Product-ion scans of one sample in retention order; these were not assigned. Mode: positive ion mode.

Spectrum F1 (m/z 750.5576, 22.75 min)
M, 5-20%:
312.2513 / 363.2985 / 425.1835 / 429.3848 / 493.5951 / 508.4706 / 539.2263 / 562.3835 / 575.5850 / 595.2253 / 607.5449 / 629.5880 / 636.3287 / 650.9554 / 661.7830 / 665.0142 / 669.5746 / 691.3745 / 693.4009 / 704.2974 / 705.8005 / 709.4467 / 722.9333 / 723.7484 / 725.6685 / 741.7945
S, 20-50%:
687.6261 / 689.2959 / 690.3746 / 692.4166 / 714.4976 / 715.5939 / 731.7841 / 733.5505
Vs, 50-100%:
663.5473 / 732.6446

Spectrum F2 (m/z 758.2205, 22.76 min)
W, 0-5%:
400.9835 / 503.1078
M, 5-20%:
147.0656 / 167.0555 / 207.0321 / 239.0949 / 266.9991 / 285.0097 / 326.9661 / 344.9763 / 429.0885 / 475.0041
S, 20-50%:
225.0429 / 355.0700
Vs, 50-100%:
149.0449 / 221.0844 / 281.0512 / 299.0617 / 341.0176 / 359.0286 / 415.0369

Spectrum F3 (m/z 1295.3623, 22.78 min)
W, 0-5%:
371.2690 / 373.1811 / 417.0544 / 711.1235 / 1023.1772 / 1159.8086
M, 5-20%:
283.0804 / 297.1797 / 300.8017 / 325.0786 / 341.1289 / 342.2153 / 356.3278 / 372.1365 / 415.1414 / 445.4081 / 446.1185 / 504.1136 / 505.0351 / 505.7789 / 1113.2642 / 1138.3059 / 1210.5105 / 1244.3109 / 1258.7184
S, 20-50%:
355.1792 / 429.1606 / 430.1264 / 431.1354 / 1259.7216 / 1260.6621
Vs, 50-100%:
503.1115 / 1261.3011

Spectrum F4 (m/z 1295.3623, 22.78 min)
W, 0-5%:
1056.8052
M, 5-20%:
281.0445 / 325.0008 / 341.9965 / 356.2305 / 371.9502 / 415.1921 / 430.1429 / 445.0963 / 446.0930 / 503.1364 / 593.0331 / 651.9686 / 1131.6326 / 1148.2952 / 1234.6417 / 1251.1533 / 1252.7904 / 1257.7208
S, 20-50%:
341.1057 / 355.0304 / 429.0152 / 504.1011 / 1258.7770
Vs, 50-100%:
1259.9377

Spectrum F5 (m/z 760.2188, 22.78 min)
M, 5-20%:
150.0444 / 151.0415 / 207.0315 / 222.0846 / 223.0787 / 226.0417 / 227.0402 / 239.0951 / 285.0114 / 326.9659 / 344.9756 / 345.9745 / 346.9747 / 356.0714 / 416.0429 / 431.0890
S, 20-50%:
147.0656 / 225.0424 / 282.0514 / 283.0477 / 300.0628 / 301.0587 / 342.0172 / 355.0695 / 357.0686 / 359.0283 / 360.0278 / 361.0261 / 415.0347 / 417.0359
Vs, 50-100%:
149.0449 / 221.0846 / 281.0512 / 299.0609 / 341.0181 / 343.0150

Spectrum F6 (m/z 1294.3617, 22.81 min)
W, 0-5%:
299.0437 / 357.1965 / 815.0011 / 1041.0953 / 1151.6605 / 1231.6272 / 1243.0436
M, 5-20%:
281.0000 / 371.0570 / 412.7849 / 445.1597 / 577.1299 / 829.5953 / 960.7485 / 1039.7521 / 1209.8052 / 1225.5967
S, 20-50%:
428.9686 / 1258.3495
Vs, 50-100%:
341.0094 / 355.0531 / 503.1307 / 1259.2363

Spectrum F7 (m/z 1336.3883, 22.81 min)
M, 5-20%:
429.1870 / 1029.9783 / 1088.6240
S, 20-50%:
562.3073 / 711.9043 / 922.4898
Vs, 50-100%:
965.4152 / 1301.7966 / 1319.3901

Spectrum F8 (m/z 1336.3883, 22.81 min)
M, 5-20%:
415.0785 / 652.3284
S, 20-50%:
379.0872 / 988.0981 / 1054.0656
Vs, 50-100%:
1277.0842

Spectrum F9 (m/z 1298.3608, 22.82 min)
M, 5-20%:
359.1407 / 361.0823 / 430.1407 / 431.1146 / 502.8876 / 811.6186 / 1166.8287 / 1209.7960 / 1238.0774 / 1240.5366 / 1257.8995 / 1263.5692
S, 20-50%:
355.0743 / 356.1285 / 429.1667
Vs, 50-100%:
1262.9152 / 1298.3524

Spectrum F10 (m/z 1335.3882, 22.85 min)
M, 5-20%:
395.3298 / 484.4521 / 703.3937 / 888.9935 / 922.0219 / 1012.7629 / 1022.8959 / 1029.7399 / 1048.8114 / 1204.9752
S, 20-50%:
397.9261 / 591.7120 / 775.6882 / 929.7191 / 939.8294 / 1017.7562 / 1080.4534 / 1203.1511 / 1219.6173 / 1222.0476 / 1261.3761 / 1274.8622 / 1276.4026 / 1318.3813
Vs, 50-100%:
769.8253 / 1037.6238 / 1168.3304 / 1220.3126 / 1247.0681 / 1250.4825 / 1277.3743 / 1278.1948 / 1302.8782 / 1304.8081

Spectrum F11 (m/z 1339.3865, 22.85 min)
M, 5-20%:
731.4018 / 1077.6382 / 1153.6818 / 1222.0999 / 1288.7286
S, 20-50%:
429.7532 / 899.8538 / 1066.1128 / 1205.6903 / 1320.7646 / 1322.1876
Vs, 50-100%:
458.2204 / 1223.7675 / 1323.2015

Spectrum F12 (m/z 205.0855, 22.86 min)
W, 0-5%:
186.9701
M, 5-20%:
104.1175 / 105.1349
S, 20-50%:
163.7976
Vs, 50-100%:
148.9787

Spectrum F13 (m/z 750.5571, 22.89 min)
M, 5-20%:
368.9854 / 403.2986 / 453.2753 / 490.3544 / 491.8784 / 546.3907 / 560.3257 / 602.4417 / 607.2904 / 619.4875 / 629.7207 / 664.9329 / 673.4742 / 676.4325 / 679.9174 / 686.5308 / 687.5195 / 688.7298 / 691.5962 / 693.4432 / 704.7680 / 705.6588 / 708.6526 / 709.4919 / 723.6278 / 738.1438 / 741.1460
S, 20-50%:
663.4572 / 689.6230 / 690.4740 / 692.4999 / 714.5233 / 715.5294 / 731.5801
Vs, 50-100%:
732.4770 / 733.5969

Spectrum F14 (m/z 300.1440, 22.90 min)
W, 0-5%:
99.0941
M, 5-20%:
72.0881 / 80.9955 / 100.0856 / 110.1171 / 164.0347 / 176.2160 / 190.1718 / 193.9281 / 205.2397 / 209.0244 / 218.8727 / 240.0764 / 245.0979 / 258.2821 / 272.1120
S, 20-50%:
163.2004 / 165.2115 / 193.1305 / 200.1450 / 255.1959
Vs, 50-100%:
283.2310

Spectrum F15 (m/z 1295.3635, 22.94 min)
M, 5-20%:
1057.0737 / 1138.0665 / 1166.9786
S, 20-50%:
325.1144 / 503.1890 / 601.4490 / 614.5109 / 661.3784 / 789.5230 / 879.8495 / 884.0089 / 949.1385 / 956.8649 / 962.7993 / 982.1078 / 1041.6802 / 1062.8490 / 1099.6709 / 1110.8370 / 1111.9211 / 1158.0531 / 1177.8715 / 1181.8839 / 1206.8207 / 1233.7894 / 1236.6499 / 1252.4706 / 1259.5115 / 1277.8937 / 1279.1410
Vs, 50-100%:
280.9668 / 355.1217 / 429.0496 / 1196.3578 / 1261.0746 / 1278.5184

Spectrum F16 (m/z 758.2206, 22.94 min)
W, 0-5%:
184.0736 / 400.9838
M, 5-20%:
147.0656 / 167.0554 / 207.0323 / 239.0953 / 266.9996 / 285.0096 / 326.9663 / 344.9763 / 429.0886 / 475.0038
S, 20-50%:
221.0845 / 225.0430 / 355.0700 / 415.0370
Vs, 50-100%:
149.0449 / 281.0512 / 299.0617 / 341.0176 / 359.0287

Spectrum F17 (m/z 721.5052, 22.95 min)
S, 20-50%:
179.8919 / 210.0792 / 270.2123 / 400.2032 / 544.9605 / 589.9090
Vs, 50-100%:
109.1012 / 190.0559 / 267.9493 / 371.1625 / 372.1703 / 605.3737 / 661.4441

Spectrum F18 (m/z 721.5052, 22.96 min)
M, 5-20%:
255.1174 / 313.3243 / 373.1328 / 375.3008 / 383.2551 / 385.1811 / 387.1686 / 464.4721 / 483.3221 / 533.3457 / 574.4219 / 591.3433 / 597.3683 / 603.6544 / 605.4026 / 632.4443 / 633.4974 / 637.0865 / 643.5637 / 646.9409 / 647.6463 / 658.5497 / 662.7797 / 663.6241 / 665.4418 / 668.6481 / 677.7210 / 686.6861 / 694.6432
S, 20-50%:
636.2733 / 675.6955 / 685.6053 / 702.4060
Vs, 50-100%:
661.3217 / 703.4131 / 704.4424

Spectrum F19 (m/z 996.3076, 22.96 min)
S, 20-50%:
103.1356 / 238.2920 / 386.4054 / 648.2046 / 874.4731 / 922.2098
Vs, 50-100%:
169.8176 / 248.8980 / 286.0238 / 288.0136 / 290.9749 / 302.7032 / 306.3452 / 308.9911 / 325.1832 / 459.9999 / 598.6143 / 690.5977 / 700.6999 / 718.5632 / 745.5130 / 868.8704 / 930.6064

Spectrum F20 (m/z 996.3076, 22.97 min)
M, 5-20%:
266.8846 / 281.0828 / 284.9669 / 324.9326 / 342.0158 / 358.9884 / 430.0455 / 503.0137 / 519.0073 / 520.1090 / 773.6403 / 879.1024 / 908.6906 / 909.8765 / 912.4327 / 935.8346 / 936.9944 / 938.7816 / 940.0012 / 952.3165 / 961.6727 / 967.6082 / 980.9910
S, 20-50%:
340.9691 / 355.9602 / 372.0761 / 429.0305 / 446.0025 / 745.5115 / 934.6654 / 937.7290
Vs, 50-100%:
355.0068 / 371.0693 / 444.9252 / 978.9291 / 979.7915

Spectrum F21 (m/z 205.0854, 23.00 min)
M, 5-20%:
100.1121 / 104.0706 / 121.1016 / 163.1101 / 163.9680 / 171.1264 / 188.8112
Vs, 50-100%:
205.0859

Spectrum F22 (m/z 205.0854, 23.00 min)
M, 5-20%:
104.0993 / 104.9540 / 120.9186 / 163.0656 / 187.1846
S, 20-50%:
163.9161
Vs, 50-100%:
148.9468

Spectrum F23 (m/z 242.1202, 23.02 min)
W, 0-5%:
81.0326 / 133.0497 / 140.0514 / 155.9162 / 160.1566 / 166.1654 / 169.1730 / 170.1586 / 197.0874
M, 5-20%:
98.0833 / 139.1178 / 183.0130 / 184.2007 / 196.1068 / 199.1313 / 200.1374 / 206.0800 / 223.0450
S, 20-50%:
224.2425
Vs, 50-100%:
182.0151

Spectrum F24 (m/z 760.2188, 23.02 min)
M, 5-20%:
150.0435 / 151.0418 / 167.0559 / 184.0737 / 207.0319 / 222.0857 / 223.0797 / 227.0392 / 326.9648 / 344.9763 / 346.9737 / 429.0889 / 431.0874
S, 20-50%:
147.0654 / 225.0433 / 239.0951 / 282.0517 / 283.0484 / 300.0620 / 301.0597 / 342.0175 / 343.0161 / 355.0702 / 356.0705 / 357.0677 / 359.0289 / 360.0295 / 361.0265 / 415.0370 / 416.0373
Vs, 50-100%:
149.0450 / 221.0846 / 281.0514 / 299.0620 / 341.0179 / 417.0350

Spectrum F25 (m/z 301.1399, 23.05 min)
W, 0-5%:
216.0927
M, 5-20%:
115.1162 / 139.0773 / 147.1674 / 161.1279 / 170.9943 / 189.0010 / 211.2068 / 213.2240 / 241.0324 / 242.1277 / 245.1054 / 259.1130 / 267.0410 / 280.0699
S, 20-50%:
109.0744 / 255.2702 / 265.1846 / 283.1184 / 284.1937
Vs, 50-100%:
240.2205

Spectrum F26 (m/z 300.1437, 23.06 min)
W, 0-5%:
156.1039 / 171.1017 / 272.2156
M, 5-20%:
68.0184 / 106.1083 / 175.1006 / 177.0959 / 191.0369 / 212.0677 / 230.7902 / 241.1445 / 242.1759 / 245.0941 / 259.1451
S, 20-50%:
240.0360
Vs, 50-100%:
282.2518 / 283.1574

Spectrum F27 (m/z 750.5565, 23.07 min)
M, 5-20%:
251.1756 / 311.2917 / 341.1044 / 354.9859 / 390.3269 / 400.1957 / 463.2822 / 465.5179 / 487.4752 / 494.2018 / 518.4647 / 539.6000 / 582.3373 / 607.4919 / 614.0976 / 616.3615 / 619.0463 / 629.0618 / 636.3857 / 661.6765 / 665.2402 / 673.5151 / 676.6359 / 687.4246 / 691.5397 / 714.2605 / 723.5601 / 742.0697
S, 20-50%:
663.4138 / 689.7236 / 690.4515 / 692.3605 / 715.4378 / 731.6245 / 733.4573
Vs, 50-100%:
732.5776

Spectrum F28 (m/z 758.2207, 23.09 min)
W, 0-5%:
223.0636 / 503.1069
M, 5-20%:
147.0656 / 167.0556 / 184.0737 / 207.0323 / 239.0951 / 266.9994 / 285.0098 / 326.9660 / 344.9763 / 400.9850 / 429.0886 / 475.0028
S, 20-50%:
225.0430 / 355.0699
Vs, 50-100%:
149.0449 / 221.0844 / 281.0512 / 299.0617 / 341.0176 / 359.0286 / 415.0368

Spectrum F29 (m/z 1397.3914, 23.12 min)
M, 5-20%:
605.4225 / 858.5615 / 972.3026 / 996.8615 / 1071.7859 / 1100.3828 / 1101.6948 / 1145.0331 / 1282.6578 / 1283.5394 / 1291.5311 / 1321.7887 / 1338.1487 / 1348.3020 / 1354.6593 / 1371.4022
S, 20-50%:
630.5558 / 791.0641 / 810.8374 / 893.5778 / 998.9683 / 1033.7402 / 1048.3644 / 1069.8037 / 1083.9523 / 1143.0363 / 1247.7971 / 1323.1486 / 1352.9836 / 1378.0752 / 1381.2072 / 1388.9557
Vs, 50-100%:
1333.8199 / 1377.3942 / 1379.1228 / 1379.9583

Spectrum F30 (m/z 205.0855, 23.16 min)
M, 5-20%:
104.0708 / 163.1131 / 163.9684
Vs, 50-100%:
205.0863

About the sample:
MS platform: LTQ Velos ETD
Method: LC-MS/MS lipidomics positive mode
Run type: blank
Data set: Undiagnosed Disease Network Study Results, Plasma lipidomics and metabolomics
